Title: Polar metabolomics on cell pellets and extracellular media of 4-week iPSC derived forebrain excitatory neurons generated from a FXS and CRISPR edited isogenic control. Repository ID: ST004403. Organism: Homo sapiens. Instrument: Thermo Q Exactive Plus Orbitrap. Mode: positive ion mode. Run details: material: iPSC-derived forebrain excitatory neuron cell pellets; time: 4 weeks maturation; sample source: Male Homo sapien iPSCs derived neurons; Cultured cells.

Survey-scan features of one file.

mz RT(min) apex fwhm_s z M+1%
154.098 5.24 4.0e5 35 - -
209.092 5.24 3.1e5 20 - -
239.078 5.26 7.7e5 6 - -
198.067 5.26 7.6e5 7 - -
144.102 5.26 5.3e5 24 - -
120.102 5.26 5.2e5 11 - -
107.061 5.26 4.8e5 8 - -
181.080 5.26 4.4e5 28 - -
109.076 5.26 4.3e5 10 - -
342.169 5.26 4.3e5 40 - -
198.177 5.26 4.2e5 30 - -
163.098 5.26 3.1e5 50 - -
409.212 5.26 2.7e5 18 - -
82.053 5.28 2.4e5 21 - -
157.080 5.31 7.3e5 24 - -
70.066 5.31 4.4e5 13 - -
99.091 5.31 2.6e5 23 - -
91.030 5.31 2.1e5 23 - -
101.108 5.31 1.9e5 31 - -
239.082 5.33 1.0e6 6 - -
239.132 5.33 1.0e6 11 - -
953.401 5.33 9.2e5 24 - -
450.194 5.33 8.4e5 42 1 22
239.069 5.33 7.8e5 25 - -
111.069 5.33 3.0e5 14 - -
740.285 5.33 1.7e5 20 - -
100.051 5.33 1.7e5 7 - -
975.384 5.35 9.9e5 38 1 39
460.215 5.35 9.2e5 37 - -
85.029 5.35 6.5e5 28 - -
607.238 5.35 2.6e5 13 - -
111.069 5.38 3.0e5 7 - -
239.224 5.40 7.4e5 30 - -
86.101 5.40 6.5e5 18 - -
76.076 5.40 5.8e5 20 - -
242.113 5.40 4.7e5 24 - -
162.076 5.40 4.0e5 23 - -
200.087 5.40 3.6e5 20 - -
164.067 5.40 2.5e5 13 - -
533.124 5.42 4.0e5 24 - -
145.050 5.42 2.0e5 17 - -
99.091 5.45 7.7e5 11 - -
198.103 5.45 7.3e5 25 - -
204.113 5.45 4.9e5 24 - -
353.210 5.47 5.1e5 28 - -
221.095 5.47 3.3e5 17 - -
205.121 5.47 2.7e5 25 - -
82.052 5.47 2.5e5 38 - -
239.140 5.50 8.7e5 17 - -
152.037 5.50 4.9e5 23 - -
132.087 5.50 3.4e5 28 - -
132.116 5.50 3.3e5 23 - -
86.090 5.50 2.4e5 20 - -
86.104 5.50 2.0e5 24 - -
372.196 5.52 7.6e5 20 - -
242.099 5.52 3.5e5 21 - -
442.222 5.52 3.3e5 7 - -
132.090 5.52 2.5e5 20 - -
152.057 5.52 2.3e5 14 - -
142.123 5.52 2.2e5 17 - -
86.123 5.52 2.0e5 20 - -
976.386 5.54 4.3e5 13 1 90
132.112 5.54 4.0e5 21 - -
132.118 5.54 3.1e5 13 - -
132.053 5.54 2.8e5 25 - -
86.071 5.54 1.9e5 21 - -
106.087 5.57 7.7e5 27 - -
954.403 5.57 4.8e5 27 - -
85.077 5.57 4.7e5 13 - -
79.042 5.57 3.8e5 21 - -
80.050 5.59 7.4e5 23 - -
87.094 5.59 5.9e5 23 - -
115.076 5.59 2.6e5 11 - -
200.184 5.59 2.3e5 20 - -
105.045 5.59 2.1e5 11 - -
656.211 5.64 5.5e5 23 - -
158.118 5.64 3.5e5 25 - -
82.066 5.64 2.6e5 11 - -
123.067 5.66 1.6e5 26 - -
138.049 5.68 1.1e6 14 - -
297.159 5.68 6.1e5 17 - -
102.055 5.68 5.6e5 17 - -
720.295 5.68 2.3e5 9 - -
515.161 5.71 1.1e6 45 1 24
144.081 5.71 1.1e6 17 1 10
759.268 5.71 3.9e5 10 1 33
194.085 5.71 3.2e5 20 - -
143.073 5.71 2.1e5 13 - -
137.046 5.71 1.7e5 9 - -
89.071 5.71 1.6e5 16 - -
186.124 5.71 1.4e5 11 - -
126.103 5.71 1.1e5 34 - -
118.065 5.73 1.1e6 16 - -
710.274 5.73 3.1e5 10 - -
781.248 5.73 2.2e5 6 - -
150.052 5.73 2.1e5 6 - -
134.071 5.73 1.6e5 20 - -
104.071 5.75 9.7e5 16 - -
132.081 5.75 9.1e5 18 - -
302.114 5.75 8.4e5 11 - -
164.092 5.75 6.3e5 18 - -
213.123 5.75 4.8e5 56 - -
170.060 5.75 4.1e5 13 - -
521.170 5.75 4.1e5 9 - -
678.193 5.75 3.7e5 13 1 34
202.180 5.75 2.9e5 60 - -
109.064 5.75 2.8e5 13 - -
426.206 5.75 2.6e5 11 - -
189.068 5.75 2.4e5 10 - -
206.139 5.75 1.8e5 40 - -
150.066 5.75 1.5e5 7 - -
163.075 5.75 1.3e5 32 - -
95.086 5.75 8.4e4 30 - -
101.035 5.75 8.2e4 30 - -
482.197 5.78 3.2e5 9 - -
148.097 5.78 2.8e5 56 - -
154.098 5.78 2.5e5 39 - -
298.155 5.78 2.5e5 14 - -
206.094 5.78 2.1e5 14 - -
125.108 5.78 2.0e5 39 - -
141.102 5.78 1.7e5 37 - -
149.082 5.78 1.7e5 34 - -
99.092 5.78 1.7e5 33 - -
543.151 5.78 1.6e5 7 - -
151.087 5.78 1.4e5 33 - -
284.207 5.78 1.3e5 36 - -
253.129 5.78 1.2e5 13 - -
185.092 5.78 1.2e5 37 - -
391.284 5.78 1.2e5 17 - -
106.053 5.78 1.1e5 9 - -
105.111 5.78 1.0e5 10 - -
228.196 5.78 9.3e4 33 - -
283.070 5.80 9.6e5 11 - -
472.176 5.80 3.5e5 13 - -
136.087 5.80 3.2e5 43 - -
140.054 5.80 2.9e5 19 - -
143.082 5.80 2.5e5 49 - -
128.107 5.80 1.7e5 33 - -
155.118 5.80 1.6e5 34 - -
241.155 5.80 1.4e5 37 - -
409.187 5.80 1.1e5 7 - -
169.134 5.80 1.0e5 32 - -
295.075 5.80 9.7e4 10 - -
125.038 5.80 9.3e4 30 - -
161.096 5.80 9.2e4 29 - -
190.050 5.80 8.9e4 11 - -
108.056 5.80 8.4e4 32 - -
186.076 5.80 7.2e4 26 - -
173.071 5.80 7.0e4 23 - -
267.174 5.83 4.8e5 33 1 16
189.087 5.83 4.0e5 20 - -
227.079 5.83 3.4e5 9 - -
145.097 5.83 2.4e5 46 - -
126.055 5.83 2.2e5 40 - -
151.098 5.83 1.8e5 34 - -
243.053 5.83 1.8e5 7 - -
211.069 5.83 1.7e5 9 - -
120.066 5.83 1.5e5 32 - -
299.044 5.83 1.4e5 11 - -
155.082 5.83 1.3e5 39 - -
169.097 5.83 1.3e5 29 - -
162.113 5.83 1.1e5 22 - -
84.056 5.83 1.0e5 22 - -
121.084 5.83 8.6e4 26 - -
137.065 5.83 8.5e4 24 - -
494.158 5.83 7.7e4 6 - -
168.069 5.83 6.7e4 26 - -
161.082 5.83 5.4e4 20 - -
536.165 5.83 5.2e4 17 - -
115.123 5.85 1.1e6 33 - -
83.061 5.85 9.2e5 9 - -
276.196 5.85 7.8e5 46 - -
125.071 5.85 6.3e5 49 - -
249.061 5.85 5.9e5 11 - -
113.071 5.85 5.4e5 44 - -
138.055 5.85 3.3e5 19 - -
178.123 5.85 3.2e5 56 - -
109.076 5.85 3.0e5 49 - -
169.076 5.85 2.4e5 20 - -
183.092 5.85 2.3e5 19 - -
428.276 5.85 1.7e5 34 - -
163.098 5.85 1.7e5 40 - -
121.040 5.85 1.6e5 21 - -
129.066 5.85 1.5e5 33 - -
284.197 5.85 1.4e5 30 - -
163.108 5.85 1.3e5 19 - -
121.076 5.85 1.1e5 30 - -
192.025 5.85 1.1e5 14 - -
227.114 5.85 1.0e5 29 - -
130.123 5.85 9.6e4 32 - -
368.425 5.85 8.9e4 34 - -
237.196 5.85 8.7e4 24 - -
194.022 5.85 7.6e4 9 - -
504.174 5.85 7.1e4 9 - -
207.124 5.85 5.4e4 12 - -
112.051 5.87 8.5e5 9 - -
172.133 5.87 2.0e5 47 - -
149.071 5.87 1.4e5 36 - -
182.165 5.87 1.2e5 33 - -
114.128 5.87 1.1e5 29 - -
339.264 5.87 9.4e4 22 - -
124.076 5.87 6.0e4 26 - -
172.097 5.90 1.1e5 34 - -
184.108 5.90 9.0e4 12 - -
115.042 5.90 8.1e4 13 - -
440.094 5.92 9.4e5 20 1 18
266.075 5.92 4.1e5 19 - -
244.093 5.92 2.4e5 17 - -
416.374 5.92 1.7e5 43 - -
496.090 5.92 1.6e5 22 - -
518.072 5.92 1.2e5 17 - -
455.185 5.92 9.9e4 26 - -
132.121 5.92 9.8e4 32 - -
176.092 5.92 9.2e4 30 - -
282.049 5.92 9.0e4 16 - -
258.109 5.92 8.7e4 19 - -
181.109 5.92 8.0e4 22 - -
138.092 5.92 7.1e4 19 - -
108.069 5.92 6.2e4 16 - -
98.072 5.95 9.0e5 19 - -
462.076 5.95 3.8e5 19 1 18
199.086 5.95 1.2e5 20 - -
540.053 5.95 8.3e4 12 - -
178.098 5.95 8.1e4 22 - -
85.040 5.95 7.2e4 26 - -
148.116 5.95 5.4e4 16 - -
289.054 5.95 5.2e4 9 - -
163.112 5.95 5.1e4 14 - -
83.061 5.97 8.6e5 13 - -
76.076 5.97 8.1e4 34 - -
478.050 5.97 5.8e4 14 - -
131.061 5.97 5.7e4 17 - -
194.103 5.97 5.1e4 9 - -
115.087 5.99 5.7e5 47 - -
134.118 5.99 2.3e5 27 - -
484.058 5.99 9.7e4 10 - -
453.343 5.99 6.0e4 16 - -
147.055 5.99 5.8e4 20 - -
96.064 5.99 4.7e4 14 - -
156.150 5.99 4.2e4 10 - -
111.056 6.02 6.1e5 40 - -
152.057 6.02 2.9e5 6 - -
149.024 6.02 2.7e5 44 - -
112.040 6.02 6.4e4 12 - -
184.134 6.02 5.4e4 7 - -
81.071 6.02 4.9e4 9 - -
198.124 6.04 1.5e5 43 - -
245.101 6.04 5.6e4 19 - -
115.051 6.04 4.8e4 19 - -
128.954 6.07 6.5e5 16 - -
123.041 6.07 5.7e5 53 1 15
139.018 6.07 3.3e5 49 - -
195.123 6.07 2.3e5 52 - -
144.928 6.07 1.9e5 16 - -
156.138 6.07 1.0e5 32 - -
105.074 6.07 8.9e4 29 - -
180.045 6.07 6.7e4 27 - -
167.154 6.09 2.2e5 24 - -
131.086 6.09 1.3e5 36 - -
129.139 6.09 8.2e4 20 - -
183.078 6.09 8.0e4 20 - -
212.033 6.09 6.4e4 10 - -
313.176 6.09 5.4e4 13 - -
152.057 6.11 4.3e5 13 - -
227.086 6.11 3.6e5 16 - -
279.159 6.11 2.0e5 46 - -
136.022 6.11 1.9e5 49 - -
221.075 6.11 1.4e5 16 - -
186.113 6.11 1.3e5 37 - -
100.051 6.11 1.2e5 34 - -
222.109 6.11 9.8e4 7 - -
388.342 6.11 8.3e4 29 - -
101.060 6.11 7.1e4 23 - -
164.930 6.11 6.2e4 12 - -
206.129 6.11 5.8e4 7 - -
610.184 6.11 4.9e4 20 - -
107.061 6.14 4.3e5 46 - -
187.108 6.14 3.2e5 33 - -
75.100 6.14 3.1e5 78 - -
202.043 6.14 2.9e5 13 - -
158.154 6.14 2.8e5 47 - -
89.108 6.14 2.5e5 30 - -
364.171 6.14 1.8e5 14 - -
166.098 6.14 1.6e5 40 - -
87.056 6.14 1.3e5 30 - -
214.099 6.14 1.1e5 14 - -
209.139 6.14 6.7e4 19 - -
218.122 6.14 5.8e4 14 - -
142.061 6.14 4.7e4 19 - -
127.123 6.14 4.4e4 9 - -
175.098 6.16 1.3e5 36 - -
105.045 6.16 1.2e5 22 - -
153.102 6.16 1.2e5 33 - -
144.138 6.16 1.2e5 32 - -
341.104 6.16 1.1e5 7 - -
172.170 6.16 7.8e4 23 - -
177.114 6.16 7.6e4 30 - -
290.124 6.16 7.2e4 14 - -
340.259 6.16 6.9e4 22 - -
237.052 6.16 6.2e4 7 - -
180.113 6.16 5.4e4 9 - -
144.077 6.16 5.3e4 19 - -
174.039 6.19 4.6e5 14 - -
139.087 6.19 2.5e5 43 - -
122.081 6.19 2.4e5 24 - -
320.143 6.19 1.9e5 12 - -
190.013 6.19 1.4e5 14 - -
103.087 6.19 1.3e5 12 - -
101.116 6.19 1.2e5 36 - -
140.070 6.19 1.1e5 7 - -
158.081 6.19 1.1e5 19 - -
336.121 6.19 1.0e5 10 - -
83.086 6.19 9.4e4 32 - -
396.195 6.19 9.3e4 6 - -
245.161 6.19 9.0e4 17 - -
280.169 6.19 8.9e4 9 - -
150.078 6.19 8.9e4 10 - -
188.128 6.19 8.9e4 12 - -
203.077 6.19 8.5e4 10 - -
159.149 6.19 7.6e4 29 - -
268.015 6.19 6.3e4 7 - -
152.071 6.19 6.0e4 16 - -
150.128 6.19 5.0e4 16 - -
115.070 6.19 4.8e4 7 - -
282.120 6.21 7.6e5 13 1 16
339.195 6.21 4.5e5 11 - -
118.092 6.21 3.9e5 11 - -
98.097 6.21 3.6e5 52 - -
301.111 6.21 2.8e5 10 - -
146.980 6.21 2.7e5 43 - -
141.139 6.21 2.7e5 46 - -
244.079 6.21 2.6e5 24 - -
232.118 6.21 2.4e5 20 - -
298.161 6.21 2.1e5 11 - -
162.076 6.21 1.9e5 20 - -
374.214 6.21 1.4e5 9 - -
118.046 6.21 1.4e5 7 - -
252.144 6.21 1.2e5 36 - -
418.177 6.21 1.0e5 6 - -
126.092 6.21 1.0e5 33 - -
108.081 6.21 9.2e4 9 - -
142.948 6.21 8.5e4 23 - -
178.108 6.21 8.3e4 22 - -
203.139 6.21 7.5e4 29 - -
146.093 6.21 7.2e4 20 - -
184.108 6.21 6.9e4 7 - -
220.925 6.21 5.8e4 13 - -
79.022 6.23 8.8e5 19 - -
118.090 6.23 7.1e5 10 - -
217.118 6.23 5.2e5 22 - -
319.114 6.23 3.5e5 17 - -
130.087 6.23 3.4e5 24 - -
118.095 6.23 2.9e5 10 - -
185.165 6.23 2.3e5 22 - -
314.139 6.23 1.8e5 7 - -
257.124 6.23 1.6e5 17 - -
112.113 6.23 1.1e5 34 - -
159.077 6.23 8.1e4 29 - -
118.091 6.26 1.0e6 13 - -
72.083 6.26 4.1e5 10 - -
262.091 6.26 3.6e5 17 - -
299.095 6.26 1.8e5 7 - -
165.113 6.26 1.2e5 7 - -
189.123 6.26 1.1e5 33 - -
166.073 6.28 1.1e6 16 - -
96.081 6.28 9.5e5 27 - -
76.095 6.28 6.0e5 17 - -
96.045 6.28 1.6e5 37 - -
372.198 6.28 1.3e5 6 - -
119.084 6.31 5.9e5 16 - -
184.181 6.31 2.1e5 50 - -
91.030 6.31 2.0e5 40 - -
210.197 6.31 1.8e5 44 - -
190.144 6.33 2.2e5 10 - -
167.093 6.33 1.5e5 13 - -
105.045 6.33 1.4e5 7 - -
188.054 6.35 1.1e6 17 - -
118.081 6.35 4.4e5 17 - -
72.076 6.35 1.6e5 7 - -
312.123 6.35 1.5e5 11 - -
278.248 6.35 1.5e5 39 - -
80.050 6.38 7.1e5 36 - -
154.027 6.38 4.5e5 28 - -
102.128 6.38 3.1e5 57 - -
101.108 6.38 2.7e5 49 - -
160.116 6.38 2.2e5 16 - -
445.164 6.38 2.0e5 10 - -
297.080 6.42 6.9e5 28 - -
79.042 6.45 3.5e5 26 - -
370.164 6.47 8.7e5 18 - -
390.149 6.47 7.6e5 14 - -
327.158 6.47 5.7e5 31 - -
235.080 6.47 3.6e5 36 - -
223.154 6.47 2.1e5 29 - -
253.116 6.50 5.9e5 17 - -
155.558 6.50 5.8e5 17 - -
306.081 6.50 4.2e5 17 - -
231.134 6.52 8.5e5 21 - -
73.077 6.52 8.3e5 10 - -
483.230 6.54 7.0e5 20 - -
